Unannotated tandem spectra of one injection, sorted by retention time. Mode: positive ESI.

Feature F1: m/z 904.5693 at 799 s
  Peak m/z       Int.
    83.085         14
    97.101         18
   477.225         16
   493.221         53
   505.223        185
   507.239         16
   519.240        132
   520.249         33
   521.254        145
   523.235         30
   535.238         14
   537.252         41
   539.266         27
   547.233         17
   548.240         37
   549.250        115
   553.245         32
   565.245        719
   566.252         65
   567.261         42
   582.249         16
   593.240         67
   597.271         64
   607.254         50
   608.256         26
   625.266        999
   626.271        150
   904.571        150

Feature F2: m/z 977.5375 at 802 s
  Peak m/z       Int.
    91.902         54
    91.906         61
   195.084         40
   239.297         46
   285.217         53
   295.738         43
   337.934         53
   537.228        288
   543.273         70
   547.273         48
   555.235        257
   575.203         95
   581.216        741
   587.263        191
   593.213        384
   599.227         68
   613.245         83
   631.253        929
   750.972         60
   811.838         58
   871.510        310
   901.538         75
   909.550        999

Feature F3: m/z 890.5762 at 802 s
  Peak m/z       Int.
    91.906         71
   477.222         95
   478.229         61
   479.232         79
   503.243         62
   504.247        126
   505.251        201
   506.252        101
   516.245         67
   517.246         59
   522.262         62
   532.243        153
   533.246        199
   534.251        161
   537.241         69
   549.251         62
   550.254        219
   551.253        269
   552.259        138
   561.241        132
   592.264        141
   593.268        240
   594.269        241
   609.275        178
   610.272        515
   611.276        999
   612.280        630
   890.576        611

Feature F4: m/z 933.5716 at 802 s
  Peak m/z       Int.
    83.085         11
   112.882         10
   311.138         18
   371.160         14
   481.222         18
   485.081         11
   495.238         48
   496.250         14
   509.256         21
   519.236         18
   521.211         14
   525.252        104
   535.237         18
   539.228         31
   549.245         11
   553.244         29
   563.228         26
   566.250         15
   567.261        999
   568.268        269
   595.253         30
   613.265         20
   623.249         42
   637.265         47
   654.269         16
   655.276        295
   846.562         24
   933.564         83

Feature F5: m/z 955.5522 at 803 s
  Peak m/z       Int.
    91.903         76
   181.870         42
   461.810         59
   513.226        121
   517.222        411
   531.234        223
   541.214         75
   573.245        339
   589.242        999
   590.248        159
   617.238         60
   641.148         63
   645.233        632
   649.260         76
   677.260        877
   955.553        832

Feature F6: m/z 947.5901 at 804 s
  Peak m/z       Int.
   138.917         23
   382.303         27
   383.055         29
   437.701         30
   474.956         26
   519.200         27
   521.221         53
   521.823         25
   531.242         60
   549.246         34
   561.250         81
   577.244        465
   584.976         26
   591.258         28
   605.236        160
   609.272        337
   637.159         52
   637.266        999
   668.294         29
   669.294        346
   724.738         31
   947.586         49

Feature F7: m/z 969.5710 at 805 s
  Peak m/z       Int.
    91.903         12
   524.180         35
   525.190         36
   540.212         26
   551.206         29
   583.232        999
   615.262         14
   627.222         38
   659.248        160
   691.274        410
   969.572        224

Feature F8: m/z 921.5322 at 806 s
  Peak m/z       Int.
    83.086         39
    91.904         71
   110.035         37
   418.228         39
   443.185         37
   483.218         56
   519.194         81
   537.205        132
   549.200         72
   555.225         50
   565.198        166
   575.185         54
   583.210        109
   593.197         76
   611.219         82
   625.218        480
   642.223        133
   643.232        999
   921.538        138

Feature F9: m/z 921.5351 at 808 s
  Peak m/z       Int.
    81.070         39
    82.952         36
   137.059         38
   143.044         33
   283.065         34
   351.721         32
   509.175         43
   519.195         63
   537.203        139
   539.332         35
   547.238         43
   549.203        110
   554.247         80
   555.252         58
   565.199        126
   583.208        147
   593.197        127
   611.225        139
   625.220        462
   642.225        122
   643.233        999
   921.540        113

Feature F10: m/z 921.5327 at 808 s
  Peak m/z       Int.
    95.086         30
    97.101         37
   157.162         30
   267.159         40
   290.333         29
   326.298         30
   406.476         28
   511.189         28
   519.194        105
   537.203        170
   549.205         85
   554.248         89
   555.254         71
   556.265         41
   565.198        128
   567.228         37
   575.181         31
   583.209        149
   593.194         52
   611.220        114
   625.221        424
   642.228         90
   643.233        999
   921.532        130

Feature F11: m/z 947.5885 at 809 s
  Peak m/z       Int.
   119.903         13
   171.970         13
   295.232         16
   327.005         14
   502.036         17
   505.219         19
   518.235         19
   519.203         15
   522.265         16
   531.238         73
   549.245         51
   559.241         25
   561.249         74
   577.245        511
   587.231         26
   605.240        132
   609.271        225
   636.258         23
   637.266        999
   668.285         39
   669.295        209
   857.524         20
   889.551         20

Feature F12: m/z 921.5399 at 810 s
  Peak m/z       Int.
    83.085         42
    97.101         38
   101.071         39
   133.133         29
   519.194        102
   537.204        200
   549.208         60
   553.245         70
   554.245        227
   555.257        215
   556.257         47
   565.200        104
   575.178         58
   582.210         49
   583.210        163
   593.197         90
   606.557         37
   611.222         84
   623.279         35
   625.221        476
   642.220        166
   643.232        999
   921.537        186

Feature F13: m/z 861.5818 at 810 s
  Peak m/z       Int.
    75.044         58
    91.904         78
   134.085         43
   153.193         41
   304.174         37
   495.241         54
   509.255        101
   536.243        136
   551.266        142
   555.296         62
   582.287        249
   583.292        999
   628.580         48
   639.266         41
   861.591        812

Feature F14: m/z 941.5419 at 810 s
  Peak m/z       Int.
    91.903         75
    91.909         31
   132.111         32
   390.181         44
   490.104         38
   499.214        103
   503.206        419
   505.226         44
   517.219        303
   527.205         60
   541.222         66
   553.229         48
   555.192         58
   559.230        420
   568.237         80
   572.206         55
   575.228        999
   576.236        422
   585.207         51
   587.228        135
   603.216        157
   613.211         72
   631.217        714
   635.255         83
   637.509         39
   663.244        986
   941.544        861

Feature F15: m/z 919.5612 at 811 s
  Peak m/z       Int.
    83.086         18
   390.183         11
   467.210         14
   481.224         45
   495.243         37
   503.212         21
   505.222         13
   521.219         24
   525.259         37
   539.229         43
   549.215         35
   553.245        999
   554.253        318
   562.251         17
   563.246         25
   581.242         39
   590.245         12
   591.243         11
   609.234         53
   621.274         15
   622.276         54
   623.262         83
   640.278         22
   641.262        334
   832.548         24
   891.554         11
   901.568         29
   919.556         77

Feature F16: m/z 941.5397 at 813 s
  Peak m/z       Int.
    91.906         32
   412.160         30
   499.210         54
   500.217         43
   503.205        362
   505.223         58
   517.220        183
   527.207         51
   531.243         27
   541.222         65
   553.248         48
   555.201         44
   559.233        292
   561.210         43
   569.224         40
   571.198         37
   572.205         35
   575.227        860
   576.234        307
   585.207         33
   587.224        140
   603.224        137
   613.209         46
   631.216        635
   635.247         71
   645.229         37
   663.243        999
   941.538        687

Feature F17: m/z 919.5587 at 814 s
  Peak m/z       Int.
    83.086         13
   390.184         13
   447.293         12
   467.207         10
   481.227         52
   495.240         30
   503.210         25
   505.227         20
   521.219         20
   525.257         53
   539.231         29
   549.213         35
   553.244        999
   554.252        316
   581.242         66
   609.232         49
   613.263         13
   622.276         29
   623.257         69
   640.281         10
   641.260        350
   832.549         19
   900.330         11
   901.566         10
   919.550         66

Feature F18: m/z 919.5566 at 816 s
  Peak m/z       Int.
    91.903         36
   146.139         23
   223.979         23
   265.924         20
   352.301         22
   455.100         21
   476.115         23
   481.219         32
   525.245         60
   549.211         45
   553.245        999
   554.252        265
   581.235         47
   609.230         48
   610.988         24
   623.260         69
   640.276         23
   641.262        276
   862.082         23
   901.553         34
   919.557         77

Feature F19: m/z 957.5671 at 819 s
  Peak m/z       Int.
   222.030         37
   295.730         41
   333.121         62
   350.353         41
   515.242         83
   516.251         60
   519.237        162
   532.243         40
   533.252        215
   543.238        100
   553.215         42
   575.263        482
   585.242         77
   591.163         50
   591.258        873
   592.267        197
   619.251        212
   629.241         65
   647.248        374
   679.274        999
   957.569        899

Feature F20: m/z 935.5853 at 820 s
  Peak m/z       Int.
    95.086         12
   134.109         12
   173.804         11
   179.957         12
   308.155         14
   420.222         13
   466.097         18
   497.257         86
   499.235         16
   510.261         32
   519.238         27
   527.267         42
   537.246         16
   541.244         92
   555.255         17
   565.244         18
   568.266         58
   569.276        999
   570.283        649
   579.265         25
   614.275         27
   625.269         28
   639.278         36
   655.277         23
   656.282        118
   657.294         20
   848.579        311

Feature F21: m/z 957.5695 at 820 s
  Peak m/z       Int.
    91.906         48
    98.057         23
   327.770         23
   333.121         37
   333.181         25
   352.434         26
   359.082         24
   413.244         25
   515.246         66
   516.250         36
   519.238        176
   532.244         51
   533.253        205
   543.238         74
   575.264        432
   585.247         60
   587.229         36
   591.163         43
   591.258        790
   592.263        115
   603.253         33
   619.253        276
   635.286         46
   647.247        330
   679.274        999
   821.136         32
   942.139         31
   957.571        871

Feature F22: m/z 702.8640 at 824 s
  Peak m/z       Int.
    90.977        310
    91.905         18
   158.964        449
   216.923         13
   226.952        999
   294.939         41
   362.926        221
   430.914         62

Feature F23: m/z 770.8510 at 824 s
  Peak m/z       Int.
    80.948         35
    85.046         26
    90.977        260
    96.021         29
   157.070         32
   158.964        400
   216.923         43
   226.952        999
   233.904         28
   294.942         37
   317.837         33
   362.927        239
   430.914         98
   730.464         45

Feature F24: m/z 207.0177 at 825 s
  Peak m/z       Int.
    84.946         11
   102.956         11
   115.964        999
   116.972         74
   133.975        356
   138.980         16
   142.975         13
   148.087         22
   155.974         16
   156.991        104
   165.113         26
   165.991         81
   184.002        139
   190.098         12
   207.017         18

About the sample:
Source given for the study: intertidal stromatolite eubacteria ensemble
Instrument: Q Exactive
Preparation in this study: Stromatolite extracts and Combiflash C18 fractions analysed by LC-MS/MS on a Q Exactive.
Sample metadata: setting: intertidal pool
Project: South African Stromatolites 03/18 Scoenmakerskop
